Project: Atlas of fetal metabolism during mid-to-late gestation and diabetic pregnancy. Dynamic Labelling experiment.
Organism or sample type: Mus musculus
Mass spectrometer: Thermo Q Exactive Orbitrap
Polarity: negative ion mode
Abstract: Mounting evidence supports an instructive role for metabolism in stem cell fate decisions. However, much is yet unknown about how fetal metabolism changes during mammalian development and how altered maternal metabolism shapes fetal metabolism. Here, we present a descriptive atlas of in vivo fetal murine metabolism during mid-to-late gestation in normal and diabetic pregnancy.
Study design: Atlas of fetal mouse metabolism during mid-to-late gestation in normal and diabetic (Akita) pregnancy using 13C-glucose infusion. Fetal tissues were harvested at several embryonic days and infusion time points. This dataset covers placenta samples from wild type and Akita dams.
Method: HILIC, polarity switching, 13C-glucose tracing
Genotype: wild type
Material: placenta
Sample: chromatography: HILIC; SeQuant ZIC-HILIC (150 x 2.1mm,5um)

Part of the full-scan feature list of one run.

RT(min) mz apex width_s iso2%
1.64 321.1732 4.3e6 9 -
1.64 325.1834 4.2e6 12 -
1.64 311.1679 4.1e6 12 -
1.64 485.2810 3.9e6 12 5
1.64 885.5475 2.7e6 12 -
1.64 265.1472 2.0e6 12 -
1.64 339.1988 1.9e6 12 -
1.64 297.1522 1.4e6 9 -
1.64 834.5269 1.1e6 12 -
1.64 810.5276 8.1e5 9 -
1.64 293.1778 5.5e5 12 -
1.64 434.2356 2.9e5 9 -
1.69 255.2322 5.9e7 12 1
1.69 283.2635 2.4e7 12 -
1.69 227.2007 2.2e7 9 -
1.69 281.2480 1.1e7 12 -
1.69 279.2323 8.7e6 12 -
1.69 303.2322 7.3e6 12 -
1.69 327.2321 5.3e6 12 -
1.69 447.1330 2.5e6 12 -
1.69 253.2166 2.2e6 12 -
1.69 697.2892 1.8e6 12 -
1.69 329.2477 1.2e6 12 -
1.69 746.5110 6.7e5 12 -
1.69 277.2166 6.3e5 12 -
1.69 766.5382 6.0e5 18 -
1.69 331.2636 5.9e5 12 -
1.69 722.5114 5.7e5 11 -
1.69 305.2478 5.2e5 12 -
1.69 762.5056 5.0e5 12 -
1.69 241.2166 4.9e5 12 -
1.69 376.2153 4.8e5 12 -
1.69 790.5370 4.6e5 11 -
1.69 269.2481 4.5e5 15 -
1.69 392.2103 4.4e5 18 -
1.69 297.2426 4.1e5 15 -
1.69 271.2272 3.3e5 18 -
1.69 748.5247 3.3e5 15 -
1.69 390.1946 3.2e5 15 -
1.69 394.2260 3.1e5 12 -
